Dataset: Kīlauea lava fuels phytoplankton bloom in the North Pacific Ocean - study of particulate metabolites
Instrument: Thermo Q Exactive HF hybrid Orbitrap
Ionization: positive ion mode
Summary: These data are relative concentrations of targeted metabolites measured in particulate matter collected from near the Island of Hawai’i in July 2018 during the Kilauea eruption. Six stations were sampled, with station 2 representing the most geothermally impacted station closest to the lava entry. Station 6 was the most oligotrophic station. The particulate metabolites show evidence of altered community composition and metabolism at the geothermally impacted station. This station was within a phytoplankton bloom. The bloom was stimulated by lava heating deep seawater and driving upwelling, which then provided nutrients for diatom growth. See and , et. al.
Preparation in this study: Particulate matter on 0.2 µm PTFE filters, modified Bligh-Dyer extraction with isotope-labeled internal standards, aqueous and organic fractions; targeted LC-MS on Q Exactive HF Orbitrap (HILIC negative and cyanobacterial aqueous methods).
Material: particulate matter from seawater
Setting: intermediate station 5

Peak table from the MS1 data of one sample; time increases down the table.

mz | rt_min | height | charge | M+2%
100.0332 | 1.69 | 4.0e4 | - | -
302.1962 | 1.70 | 1.6e5 | - | -
200.9912 | 1.70 | 6.0e4 | - | -
142.0863 | 1.70 | 5.1e4 | - | -
214.9002 | 1.70 | 4.4e4 | - | -
128.0708 | 1.71 | 5.4e4 | - | -
167.0698 | 1.71 | 3.6e4 | - | -
114.0552 | 1.71 | 3.4e4 | - | -
195.1097 | 1.71 | 1.1e5 | - | -
196.1160 | 1.71 | 1.0e5 | - | -
141.9834 | 1.71 | 9.2e4 | - | -
180.9898 | 1.71 | 9.0e4 | - | -
197.1222 | 1.71 | 5.2e4 | - | -
173.9580 | 1.72 | 3.4e4 | - | -
186.9563 | 1.73 | 4.4e5 | - | -
124.0413 | 1.73 | 4.3e5 | 1 | -
245.1359 | 1.73 | 5.4e4 | - | -
315.1186 | 1.73 | 3.6e4 | - | -
180.5743 | 1.73 | 3.6e4 | - | -
100.5104 | 1.74 | 1.0e5 | - | -
140.9958 | 1.74 | 3.7e4 | - | -
328.1602 | 1.74 | 5.7e4 | - | -
281.1496 | 1.74 | 5.6e4 | - | -
111.5220 | 1.74 | 5.3e4 | - | -
172.9959 | 1.74 | 4.2e4 | - | -
129.0524 | 1.74 | 3.3e4 | - | -
429.2711 | 1.75 | 1.1e5 | - | -
183.1379 | 1.76 | 3.4e4 | - | -
193.1435 | 1.76 | 8.2e4 | - | -
161.9695 | 1.76 | 4.0e4 | - | -
116.0529 | 1.76 | 3.6e4 | - | -
215.1253 | 1.77 | 3.9e5 | 1 | -
167.0701 | 1.77 | 4.0e4 | - | -
99.5127 | 1.77 | 2.5e5 | - | -
141.9835 | 1.77 | 8.9e4 | - | -
238.2013 | 1.77 | 4.5e4 | - | -
113.0964 | 1.77 | 3.7e4 | - | -
94.5462 | 1.78 | 1.4e5 | - | -
115.9643 | 1.79 | 2.2e5 | - | -
295.1289 | 1.79 | 1.1e5 | - | -
200.9912 | 1.79 | 5.5e4 | - | -
111.5220 | 1.80 | 4.3e4 | - | -
168.0254 | 1.81 | 3.4e4 | - | -
130.1591 | 1.81 | 4.1e4 | - | -
172.9960 | 1.82 | 4.0e4 | - | -
321.1163 | 1.82 | 3.9e4 | - | -
167.0701 | 1.83 | 3.7e4 | - | -
186.9809 | 1.83 | 6.7e4 | - | -
225.1233 | 1.84 | 2.1e5 | - | -
285.1557 | 1.84 | 1.9e5 | - | -
216.0957 | 1.84 | 1.2e5 | - | -
307.1377 | 1.84 | 8.3e4 | - | -
182.1175 | 1.84 | 6.8e4 | - | -
180.5745 | 1.84 | 4.1e4 | - | -
146.9613 | 1.86 | 1.3e5 | - | -
141.9835 | 1.86 | 8.4e4 | - | -
111.5219 | 1.86 | 4.4e4 | - | -
139.9879 | 1.86 | 2.9e5 | - | -
94.5463 | 1.87 | 1.4e5 | - | -
216.0957 | 1.87 | 1.1e5 | - | -
172.9961 | 1.87 | 4.7e4 | - | -
407.0924 | 1.88 | 9.6e4 | - | -
111.5220 | 1.88 | 5.2e4 | - | -
245.1359 | 1.88 | 3.8e4 | - | -
385.1104 | 1.88 | 3.8e5 | 1 | -
259.0999 | 1.88 | 2.4e5 | 1 | -
90.5074 | 1.88 | 3.7e4 | - | -
197.0808 | 1.89 | 9.0e4 | - | -
183.1016 | 1.89 | 5.1e4 | - | -
216.0944 | 1.91 | 1.1e5 | - | -
209.1193 | 1.93 | 9.7e4 | - | -
230.0980 | 1.93 | 4.8e4 | - | -
128.0707 | 1.93 | 3.7e4 | - | -
119.0716 | 1.93 | 3.6e4 | - | -
192.0928 | 1.94 | 1.0e5 | - | -
171.1014 | 1.94 | 6.4e4 | - | -
111.5221 | 1.94 | 5.3e4 | - | -
146.0600 | 1.94 | 5.7e4 | - | -
147.0663 | 1.94 | 3.8e4 | - | -
227.0791 | 1.94 | 3.7e4 | - | -
130.0652 | 1.94 | 3.6e4 | - | -
159.0917 | 1.94 | 3.4e4 | - | -
111.0205 | 1.95 | 5.6e5 | - | -
110.5220 | 1.95 | 1.9e5 | - | -
144.0808 | 1.95 | 4.0e4 | - | -
124.0414 | 1.96 | 3.5e5 | - | -
303.8837 | 1.96 | 1.5e5 | - | -
141.9834 | 1.98 | 8.2e4 | - | -
111.5220 | 1.98 | 5.0e4 | - | -
214.9003 | 1.98 | 5.0e4 | - | -
176.9719 | 1.98 | 5.4e5 | - | -
275.8888 | 1.98 | 9.6e4 | - | -
99.0141 | 1.99 | 8.9e4 | - | -
214.1151 | 1.99 | 4.9e4 | - | -
173.9591 | 1.99 | 3.6e4 | - | -
151.9786 | 1.99 | 3.6e4 | - | -
112.9671 | 1.99 | 7.5e4 | - | -
193.0132 | 2.00 | 4.4e4 | - | -
160.9870 | 2.00 | 3.3e4 | - | -
171.1015 | 2.01 | 6.5e4 | - | -
148.1121 | 2.01 | 4.5e4 | - | -
141.9835 | 2.02 | 8.3e4 | - | -
222.6098 | 2.02 | 4.4e4 | - | -
173.0809 | 2.02 | 3.3e4 | - | -
103.0322 | 2.02 | 3.7e4 | - | -
208.1332 | 2.03 | 3.6e4 | - | -
200.9911 | 2.03 | 5.9e4 | - | -
214.0637 | 2.03 | 4.8e4 | - | -
167.0701 | 2.03 | 4.5e4 | - | -
180.5745 | 2.03 | 4.1e4 | - | -
173.9591 | 2.03 | 3.9e4 | - | -
287.0340 | 2.05 | 3.6e4 | - | -
240.0542 | 2.05 | 3.4e4 | - | -
99.0141 | 2.06 | 8.7e4 | - | -
150.0852 | 2.06 | 6.0e4 | - | -
246.0073 | 2.06 | 5.6e4 | - | -
216.0956 | 2.06 | 1.4e5 | - | -
167.0338 | 2.06 | 8.6e4 | - | -
168.0957 | 2.06 | 5.4e4 | - | -
155.5286 | 2.06 | 3.4e4 | - | -
124.0413 | 2.07 | 3.3e5 | - | -
171.1013 | 2.07 | 5.4e4 | - | -
121.0285 | 2.07 | 4.5e4 | - | -
172.9957 | 2.08 | 4.2e4 | - | -
171.1015 | 2.08 | 6.1e4 | - | -
214.0638 | 2.09 | 4.6e4 | - | -
327.2013 | 2.10 | 6.8e5 | 1 | -
349.1832 | 2.10 | 3.9e5 | - | -
372.2592 | 2.10 | 2.4e5 | 1 | -
365.1572 | 2.10 | 3.4e4 | - | -
124.0413 | 2.11 | 3.0e5 | - | -
115.0756 | 2.12 | 8.3e4 | - | -
350.1866 | 2.12 | 6.0e4 | - | -
183.0628 | 2.12 | 4.6e4 | - | -
253.1910 | 2.12 | 5.3e5 | 1 | -
298.0968 | 2.12 | 3.8e5 | 1 | -
99.0141 | 2.12 | 9.2e4 | - | -
314.0917 | 2.13 | 1.7e5 | 1 | -
91.0547 | 2.13 | 1.6e5 | - | -
240.0543 | 2.13 | 5.1e4 | - | -
111.5220 | 2.13 | 4.6e4 | - | -
198.0010 | 2.13 | 3.3e4 | - | -
136.0757 | 2.14 | 6.2e4 | - | -
211.0616 | 2.14 | 5.9e4 | - | -
214.1150 | 2.14 | 5.5e4 | - | -
113.0170 | 2.14 | 4.6e4 | - | -
172.9954 | 2.15 | 3.5e4 | - | -
157.9738 | 2.15 | 3.5e4 | - | -
282.1158 | 2.17 | 9.1e4 | - | -
358.2071 | 2.17 | 1.9e5 | 1 | -
166.9908 | 2.17 | 3.6e4 | - | -
124.0413 | 2.18 | 2.9e5 | 1 | -
111.5219 | 2.18 | 5.1e4 | - | -
341.1806 | 2.18 | 3.6e4 | - | -
216.0956 | 2.18 | 1.4e5 | - | -
184.9856 | 2.19 | 1.9e5 | - | -
141.0545 | 2.19 | 3.9e4 | - | -
227.1754 | 2.19 | 3.5e4 | - | -
125.9643 | 2.19 | 5.3e4 | - | -
111.5219 | 2.22 | 4.3e4 | - | -
99.0141 | 2.22 | 8.6e4 | - | -
341.1087 | 2.23 | 4.4e4 | - | -
172.9959 | 2.24 | 3.5e4 | - | -
104.0090 | 2.25 | 3.3e4 | - | -
372.1866 | 2.25 | 7.1e4 | - | -
111.5217 | 2.25 | 3.9e4 | - | -
145.0001 | 2.27 | 7.7e4 | - | -
172.9956 | 2.28 | 3.6e4 | - | -
174.1125 | 2.30 | 5.8e4 | - | -
128.1071 | 2.31 | 5.1e4 | - | -
293.0807 | 2.32 | 3.9e4 | - | -
158.0029 | 2.32 | 8.1e5 | - | -
214.0641 | 2.33 | 4.5e4 | - | -
97.0289 | 2.33 | 3.7e4 | - | -
252.0455 | 2.33 | 3.7e4 | - | -
340.0719 | 2.33 | 3.4e4 | - | -
259.1475 | 2.33 | 4.0e5 | - | -
117.9598 | 2.33 | 1.0e5 | - | -
255.0110 | 2.33 | 7.4e4 | - | -
184.5399 | 2.33 | 7.4e4 | - | -
213.2835 | 2.33 | 6.4e4 | - | -
232.1197 | 2.33 | 6.4e4 | - | -
220.0507 | 2.33 | 6.3e4 | - | -
214.8999 | 2.33 | 6.3e4 | - | -
298.0419 | 2.33 | 4.4e4 | - | -
123.0555 | 2.33 | 3.7e4 | - | -
252.0544 | 2.33 | 3.6e4 | - | -
99.5316 | 2.34 | 3.9e5 | - | -
245.1860 | 2.34 | 1.1e5 | - | -
90.5074 | 2.34 | 4.6e4 | - | -
176.5537 | 2.34 | 3.5e5 | - | -
142.0038 | 2.34 | 9.0e4 | - | -
155.0702 | 2.34 | 8.0e4 | - | -
159.0110 | 2.34 | 5.6e4 | - | -
391.0304 | 2.34 | 3.6e4 | - | -
130.9665 | 2.35 | 2.9e5 | - | -
216.0960 | 2.35 | 1.8e5 | - | -
102.0134 | 2.35 | 1.8e5 | - | -
141.9834 | 2.35 | 8.9e4 | - | -
147.6418 | 2.35 | 7.9e4 | - | -
171.1013 | 2.35 | 5.7e4 | - | -
227.2005 | 2.35 | 3.5e4 | - | -
158.0029 | 2.35 | 8.5e5 | - | -
231.1162 | 2.35 | 5.7e5 | - | -
94.5459 | 2.35 | 1.4e5 | - | -
159.0304 | 2.35 | 1.3e5 | - | -
99.0141 | 2.35 | 1.1e5 | - | -
222.6086 | 2.35 | 8.5e4 | - | -
316.0526 | 2.35 | 6.4e4 | - | -
114.9673 | 2.35 | 6.0e4 | - | -
119.0716 | 2.35 | 5.3e4 | - | -
180.5743 | 2.35 | 3.9e4 | - | -
198.1853 | 2.35 | 3.5e4 | - | -
184.9609 | 2.35 | 3.4e4 | - | -
146.0918 | 2.36 | 1.2e5 | - | -
118.0733 | 2.36 | 1.0e5 | - | -
222.6103 | 2.36 | 8.7e4 | - | -
228.1051 | 2.36 | 7.7e4 | - | -
133.0856 | 2.36 | 6.2e4 | - | -
142.9963 | 2.36 | 6.2e4 | - | -
132.0778 | 2.36 | 3.7e4 | - | -
119.0795 | 2.36 | 3.4e4 | - | -
164.1262 | 2.36 | 7.6e5 | - | -
134.0934 | 2.36 | 3.0e5 | 1 | -
121.0952 | 2.36 | 1.7e5 | - | -
378.2148 | 2.36 | 1.1e5 | - | -
132.0037 | 2.36 | 9.8e4 | - | -
160.0228 | 2.36 | 9.1e4 | - | -
183.9885 | 2.36 | 8.6e4 | - | -
111.5220 | 2.36 | 5.8e4 | - | -
181.9882 | 2.36 | 5.1e4 | - | -
117.0670 | 2.36 | 5.0e4 | - | -
173.9589 | 2.36 | 3.9e4 | - | -
177.9481 | 2.36 | 3.3e4 | - | -
130.0081 | 2.37 | 5.2e5 | - | -
126.9721 | 2.37 | 1.3e5 | - | -
97.5148 | 2.37 | 9.3e4 | - | -
181.1273 | 2.37 | 7.9e4 | - | -
148.5718 | 2.37 | 7.5e4 | - | -
214.1152 | 2.37 | 5.9e4 | - | -
96.9614 | 2.37 | 5.2e4 | - | -
118.9676 | 2.37 | 3.9e4 | - | -
163.1168 | 2.37 | 3.9e4 | - | -
348.9325 | 2.37 | 3.5e4 | - | -
167.0701 | 2.37 | 3.4e4 | - | -
226.0532 | 2.38 | 1.7e5 | - | -
189.9798 | 2.38 | 8.9e4 | - | -
146.0934 | 2.38 | 2.4e5 | - | -
114.9644 | 2.38 | 6.9e4 | - | -
200.9911 | 2.38 | 6.2e4 | - | -
263.9259 | 2.38 | 4.7e4 | - | -
111.0098 | 2.38 | 3.6e4 | - | -
108.0578 | 2.39 | 8.1e4 | - | -
273.1267 | 2.39 | 5.6e4 | - | -
180.5747 | 2.39 | 4.5e4 | - | -
161.9695 | 2.39 | 3.7e4 | - | -
195.1380 | 2.39 | 3.4e4 | - | -
151.0914 | 2.39 | 8.7e4 | - | -
197.0968 | 2.39 | 8.1e4 | - | -
204.9668 | 2.39 | 7.7e4 | - | -
273.9547 | 2.39 | 3.7e4 | - | -
101.0965 | 2.39 | 3.4e4 | - | -
156.9906 | 2.40 | 2.3e5 | - | -
139.9822 | 2.40 | 7.8e4 | - | -
133.9747 | 2.40 | 7.4e4 | - | -
171.1014 | 2.40 | 5.6e4 | - | -
260.1508 | 2.40 | 5.2e4 | - | -
97.0289 | 2.40 | 3.5e4 | - | -
159.9648 | 2.41 | 6.0e4 | - | -
158.1539 | 2.41 | 3.9e4 | - | -
113.0964 | 2.41 | 3.5e4 | - | -
99.0141 | 2.41 | 9.5e4 | - | -
98.0140 | 2.42 | 4.8e4 | - | -
110.5220 | 2.42 | 2.0e5 | - | -
111.5219 | 2.42 | 4.5e4 | - | -
135.9651 | 2.42 | 4.1e4 | - | -
185.0419 | 2.42 | 3.4e4 | - | -
245.9154 | 2.42 | 3.3e4 | - | -
197.1536 | 2.43 | 3.5e4 | - | -
216.0948 | 2.44 | 1.7e5 | - | -
166.9908 | 2.44 | 4.2e4 | - | -
295.1652 | 2.44 | 3.9e4 | - | -
214.0637 | 2.45 | 5.6e4 | - | -
160.9870 | 2.46 | 3.8e4 | - | -
292.9420 | 2.46 | 3.5e4 | - | -
185.1157 | 2.46 | 3.4e4 | - | -
265.1546 | 2.46 | 6.7e4 | - | -
111.5217 | 2.46 | 4.7e4 | - | -
141.9834 | 2.47 | 8.6e4 | - | -
190.0723 | 2.47 | 8.4e4 | - | -
152.0415 | 2.47 | 4.0e4 | - | -
172.9961 | 2.48 | 4.2e4 | - | -
385.2445 | 2.48 | 3.5e4 | - | -
213.1848 | 2.48 | 3.4e4 | - | -
216.0959 | 2.49 | 1.5e5 | - | -
99.0141 | 2.50 | 7.9e4 | - | -
249.1849 | 2.50 | 4.2e4 | - | -
172.9951 | 2.50 | 3.8e4 | - | -
111.5221 | 2.52 | 4.1e4 | - | -
173.9591 | 2.52 | 3.5e4 | - | -
117.9548 | 2.56 | 3.9e4 | - | -
148.0185 | 2.56 | 4.2e5 | - | -
185.1169 | 2.56 | 3.5e4 | - | -
245.1859 | 2.58 | 1.1e5 | - | -
228.0688 | 2.59 | 4.4e5 | - | -
291.1056 | 2.59 | 5.8e4 | - | -
258.0423 | 2.59 | 5.7e4 | - | -
241.2273 | 2.59 | 4.9e4 | - | -
111.5216 | 2.59 | 3.6e4 | - | -
141.9834 | 2.60 | 7.5e4 | - | -
172.9962 | 2.60 | 4.4e4 | - | -
179.1309 | 2.60 | 7.9e4 | - | -
230.1055 | 2.60 | 6.0e4 | - | -
200.9912 | 2.60 | 5.7e4 | - | -
222.6093 | 2.60 | 5.0e4 | - | -
212.0950 | 2.60 | 4.2e4 | - | -
295.1652 | 2.61 | 5.1e4 | - | -
100.0332 | 2.61 | 4.4e4 | - | -
111.5220 | 2.61 | 4.0e4 | - | -
256.0442 | 2.62 | 5.1e4 | - | -
264.1100 | 2.62 | 3.4e4 | - | -
172.9961 | 2.63 | 4.0e4 | - | -
99.0141 | 2.65 | 7.9e4 | - | -
206.0672 | 2.65 | 7.4e4 | - | -
214.9003 | 2.66 | 4.4e4 | - | -
213.2831 | 2.66 | 4.3e4 | - | -
111.5220 | 2.66 | 4.3e4 | - | -
141.9833 | 2.67 | 7.2e4 | - | -
214.0638 | 2.68 | 5.4e4 | - | -
171.1015 | 2.70 | 6.0e4 | - | -
111.5219 | 2.70 | 3.8e4 | - | -
122.0195 | 2.72 | 3.3e5 | - | -
177.0578 | 2.72 | 4.1e4 | - | -
141.9834 | 2.73 | 7.3e4 | - | -
99.0141 | 2.75 | 7.6e4 | - | -
157.0859 | 2.76 | 6.7e4 | - | -
111.5221 | 2.76 | 3.8e4 | - | -
379.1373 | 2.77 | 5.3e4 | - | -
214.0640 | 2.79 | 4.0e4 | - | -
371.2276 | 2.79 | 2.5e5 | 1 | -
416.2854 | 2.79 | 1.4e5 | 1 | -
111.5218 | 2.79 | 4.8e4 | - | -
172.9962 | 2.80 | 4.2e4 | - | -
99.0141 | 2.80 | 7.9e4 | - | -
119.0856 | 2.80 | 4.2e4 | - | -
222.6110 | 2.80 | 3.7e4 | - | -
393.2094 | 2.81 | 1.6e5 | - | -
172.9952 | 2.81 | 3.5e4 | - | -
91.0280 | 2.82 | 1.0e5 | - | -
150.0142 | 2.84 | 3.6e5 | - | -
111.5220 | 2.84 | 4.4e4 | - | -
199.9966 | 2.84 | 3.9e4 | - | -
213.9246 | 2.85 | 3.9e4 | - | -
111.5216 | 2.88 | 3.9e4 | - | -
99.0141 | 2.89 | 8.1e4 | - | -
172.9961 | 2.89 | 3.4e4 | - | -
119.0858 | 2.90 | 4.5e4 | - | -
222.6108 | 2.90 | 3.8e4 | - | -
111.5220 | 2.90 | 4.6e4 | - | -
176.0134 | 2.91 | 2.7e5 | - | -
402.2335 | 2.91 | 1.5e5 | - | -
146.0934 | 2.91 | 5.3e4 | - | -
329.1343 | 2.92 | 9.3e4 | - | -
216.0960 | 2.93 | 1.4e5 | - | -
99.0141 | 2.93 | 8.1e4 | - | -
214.0636 | 2.93 | 3.7e4 | - | -
255.9442 | 2.94 | 7.4e4 | - | -
157.0859 | 2.94 | 7.4e4 | - | -
252.0455 | 2.94 | 3.4e4 | - | -
245.0955 | 2.95 | 4.6e4 | - | -
111.5221 | 2.96 | 5.0e4 | - | -
214.9002 | 2.96 | 4.5e4 | - | -
105.9541 | 2.97 | 3.6e4 | - | -
185.1149 | 2.98 | 3.9e5 | 1 | -
208.1907 | 2.98 | 1.7e5 | 1 | -
98.9846 | 2.98 | 6.1e4 | - | -
163.1329 | 2.98 | 8.6e5 | 1 | -
180.1594 | 2.98 | 1.1e5 | - | -
107.0707 | 2.99 | 8.4e4 | - | -
216.0943 | 2.99 | 1.2e5 | - | -
190.0321 | 3.00 | 7.5e4 | - | -
207.0586 | 3.00 | 3.5e4 | - | -
99.0141 | 3.00 | 7.5e4 | - | -
325.1759 | 3.01 | 1.6e5 | 1 | -
214.1149 | 3.02 | 4.9e4 | - | -
213.2833 | 3.03 | 4.6e4 | - | -
416.2127 | 3.04 | 7.5e4 | - | -
171.1015 | 3.05 | 5.2e4 | - | -
178.0801 | 3.08 | 6.9e4 | - | -
196.0907 | 3.08 | 7.2e5 | 1 | -
150.0852 | 3.08 | 6.8e5 | 1 | -
197.0941 | 3.08 | 6.4e4 | - | -
241.1485 | 3.08 | 4.9e4 | - | -
172.9963 | 3.08 | 4.3e4 | - | -
218.0726 | 3.09 | 1.4e5 | - | -
151.0886 | 3.09 | 5.6e4 | - | -
149.0790 | 3.09 | 4.3e4 | - | -
157.0860 | 3.10 | 6.9e4 | - | -
111.5220 | 3.12 | 3.7e4 | - | -
167.0703 | 3.14 | 3.6e4 | - | -
